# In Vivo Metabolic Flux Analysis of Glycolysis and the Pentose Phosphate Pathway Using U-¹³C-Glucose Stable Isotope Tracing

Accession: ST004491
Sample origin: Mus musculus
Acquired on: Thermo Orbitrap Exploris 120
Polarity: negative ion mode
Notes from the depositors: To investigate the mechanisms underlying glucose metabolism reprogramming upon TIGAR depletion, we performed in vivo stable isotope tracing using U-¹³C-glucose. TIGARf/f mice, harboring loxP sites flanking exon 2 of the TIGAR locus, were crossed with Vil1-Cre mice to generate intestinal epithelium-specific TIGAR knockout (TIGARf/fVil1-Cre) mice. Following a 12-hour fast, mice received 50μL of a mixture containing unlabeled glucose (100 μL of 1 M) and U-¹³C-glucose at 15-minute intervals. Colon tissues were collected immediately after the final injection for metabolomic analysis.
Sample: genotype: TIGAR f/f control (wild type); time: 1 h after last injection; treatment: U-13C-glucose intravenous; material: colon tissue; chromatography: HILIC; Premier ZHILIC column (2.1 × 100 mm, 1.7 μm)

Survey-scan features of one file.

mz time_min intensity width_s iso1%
203.087 5.64 1.0e6 6 -
290.088 5.64 9.9e5 2 -
322.044 5.64 3.6e5 2 -
393.082 5.64 2.7e5 2 -
392.079 5.64 4.3e5 2 -
291.091 5.64 3.9e5 2 -
293.098 5.64 3.1e5 2 -
292.095 5.64 2.4e5 2 -
622.170 5.64 2.1e5 2 -
741.935 5.64 2.1e5 2 -
106.506 5.64 1.9e5 2 -
719.952 5.64 1.8e5 3 -
523.999 5.64 1.4e6 3 14
370.054 5.64 1.1e6 2 39
391.075 5.64 7.9e5 2 -
617.153 5.64 5.8e5 3 -
134.047 5.64 5.6e5 5 -
168.981 5.64 5.6e5 1 -
619.160 5.64 4.9e5 3 34
373.064 5.64 4.6e5 2 41
430.036 5.64 4.2e5 3 -
394.085 5.64 4.2e5 2 39
372.061 5.64 3.7e5 2 -
408.012 5.64 2.3e5 3 -
117.010 5.64 2.3e5 2 -
376.075 5.64 2.2e5 2 -
375.071 5.64 1.6e5 2 -
431.039 5.65 5.2e5 3 -
875.033 5.65 5.1e5 2 29
618.157 5.65 3.9e5 3 -
659.933 5.65 3.8e5 3 -
448.004 5.65 3.4e5 3 -
643.958 5.65 8.2e5 3 17
561.955 5.65 5.6e5 3 22
201.071 5.65 5.4e5 6 -
525.948 5.65 2.7e5 3 -
279.566 5.65 1.9e5 2 -
891.007 5.65 1.8e5 2 -
265.148 5.66 5.2e5 7 -
231.027 5.66 3.4e5 2 -
505.978 5.66 3.1e5 4 -
150.971 5.66 1.7e5 3 -
71.014 5.66 9.5e5 3 -
198.893 5.66 6.8e5 7 -
755.074 5.66 2.3e5 2 44
134.047 5.67 6.4e5 2 -
210.029 5.67 1.3e6 1 -
296.820 5.67 4.7e5 2 24
659.040 5.67 3.1e5 3 -
685.006 5.67 3.0e5 2 42
757.017 5.67 1.8e5 2 -
527.905 5.67 1.7e5 2 -
637.058 5.68 7.7e5 2 20
340.937 5.68 4.4e5 2 -
323.029 5.68 4.2e5 2 -
405.982 5.68 4.1e5 3 -
563.032 5.68 3.2e5 2 42
136.024 5.68 2.5e5 1 -
848.093 5.68 2.2e5 2 -
654.974 5.68 1.7e5 2 -
71.014 5.69 1.0e6 1 -
730.077 5.69 5.7e5 2 13
452.048 5.69 4.3e5 2 -
501.031 5.69 3.2e5 2 -
202.969 5.69 2.6e5 2 -
88.040 5.69 2.5e5 20 -
617.018 5.69 2.5e5 2 -
664.973 5.69 2.4e5 2 56
387.972 5.69 2.2e5 2 -
828.054 5.69 2.1e5 1 -
519.041 5.69 1.1e6 2 8
308.005 5.69 9.3e5 3 -
632.100 5.69 7.7e5 2 11
289.995 5.69 7.1e5 2 -
192.018 5.69 5.6e5 2 -
541.023 5.69 3.5e5 2 -
843.136 5.69 3.2e5 1 -
120.981 5.69 3.1e5 2 -
752.059 5.69 2.5e5 2 -
941.112 5.69 1.9e5 1 -
443.046 5.69 1.9e5 2 -
654.082 5.69 1.9e5 2 -
639.000 5.69 2.8e5 2 -
399.046 5.69 2.2e5 2 -
298.024 5.69 1.7e5 6 -
89.024 5.70 1.1e6 1 -
329.987 5.70 3.4e5 3 -
71.014 5.70 1.1e6 1 -
409.043 5.70 5.5e5 2 12
207.015 5.70 5.3e5 1 12
427.964 5.70 3.2e5 3 -
274.872 5.70 3.2e5 4 -
296.895 5.70 2.4e5 4 -
268.916 5.70 2.0e5 2 -
358.948 5.71 7.8e5 2 17
306.940 5.71 6.9e5 4 -
200.986 5.71 2.3e5 3 -
361.958 5.71 2.3e5 2 -
356.999 5.71 1.9e5 2 -
364.968 5.71 1.8e5 2 -
112.052 5.71 5.9e5 13 -
87.009 5.71 5.6e5 2 -
265.043 5.71 5.0e5 2 -
262.033 5.71 5.0e5 2 22
216.928 5.71 4.1e5 7 -
144.923 5.71 2.0e5 2 -
314.905 5.71 2.0e5 2 -
89.024 5.72 1.2e6 4 -
71.014 5.72 1.2e6 1 -
349.022 5.72 2.1e5 9 -
75.009 5.72 1.1e6 5 -
116.007 5.72 8.6e5 4 -
165.040 5.72 8.5e5 10 -
335.966 5.72 2.8e5 3 -
357.947 5.72 2.7e5 4 -
136.024 5.72 2.7e5 4 -
715.981 5.72 2.0e5 3 -
275.945 5.73 2.6e5 3 -
857.000 5.73 1.7e5 2 -
237.989 5.73 1.1e6 3 4
219.978 5.73 6.8e5 2 -
759.023 5.73 3.8e5 2 14
802.065 5.73 3.5e5 2 -
400.990 5.73 3.5e5 3 -
661.046 5.73 3.3e5 2 -
618.004 5.73 2.9e5 2 -
520.027 5.73 2.6e5 2 -
379.008 5.73 2.3e5 2 -
476.985 5.73 2.3e5 2 -
303.013 5.74 8.8e5 2 5
281.031 5.74 6.6e5 2 -
241.960 5.74 3.6e5 3 -
85.029 5.74 2.9e5 4 9
318.987 5.74 2.8e5 2 -
217.989 5.74 2.4e5 3 -
900.042 5.74 1.8e5 2 22
444.032 5.74 1.8e5 2 -
87.009 5.74 6.9e5 3 -
239.937 5.74 2.4e5 3 -
279.945 5.74 1.8e5 3 -
322.045 5.74 1.5e6 2 12
420.022 5.74 2.0e5 2 -
259.971 5.75 7.6e5 3 -
129.019 5.75 5.0e5 2 -
391.055 5.75 3.3e5 2 -
422.972 5.75 1.7e5 3 -
116.007 5.75 1.1e6 1 -
126.949 5.76 2.5e5 8 -
72.017 5.76 5.1e5 2 -
117.010 5.76 4.0e5 16 7
214.929 5.76 2.1e5 2 -
73.020 5.76 1.7e5 2 -
116.007 5.77 1.1e6 4 -
444.091 5.77 5.2e5 2 15
608.054 5.77 2.7e5 2 20
170.939 5.77 2.5e5 2 14
565.012 5.77 6.4e5 2 11
129.019 5.77 4.9e5 1 -
621.038 5.77 4.5e5 2 44
467.035 5.77 3.2e5 2 13
589.069 5.77 2.7e5 4 50
261.038 5.77 2.4e5 2 -
662.989 5.77 2.4e5 2 -
624.047 5.77 2.2e5 2 38
580.987 5.77 2.0e5 2 12
116.929 5.78 1.3e6 3 -
338.989 5.78 1.1e6 12 -
586.059 5.78 7.4e5 4 48
87.009 5.78 7.2e5 2 -
351.057 5.78 6.4e5 2 29
588.066 5.78 2.4e5 4 -
592.079 5.78 1.8e5 4 27
354.067 5.78 1.7e5 2 -
134.895 5.78 4.5e5 4 -
94.981 5.78 4.2e5 2 -
100.934 5.78 3.2e5 3 -
138.971 5.78 8.5e5 2 -
172.955 5.78 2.9e5 3 -
259.022 5.79 9.6e5 2 18
129.019 5.79 4.7e5 1 -
358.948 5.79 2.1e5 2 -
265.043 5.79 2.1e5 2 -
302.065 5.79 9.9e5 2 8
262.033 5.79 2.0e5 2 21
112.052 5.80 5.2e5 3 -
141.017 5.80 4.1e5 8 -
144.923 5.80 2.9e5 3 -
136.024 5.80 2.0e5 4 -
292.043 5.80 1.9e5 2 27
289.033 5.80 9.5e5 2 22
360.971 5.80 1.8e5 8 -
629.135 5.81 1.4e6 2 23
172.918 5.81 4.0e5 2 -
200.950 5.81 4.8e5 3 -
100.934 5.81 4.4e5 3 -
172.955 5.81 3.8e5 3 -
85.004 5.81 3.1e5 24 -
134.047 5.81 3.0e5 9 -
388.958 5.81 2.0e5 2 -
306.940 5.82 1.6e6 4 11
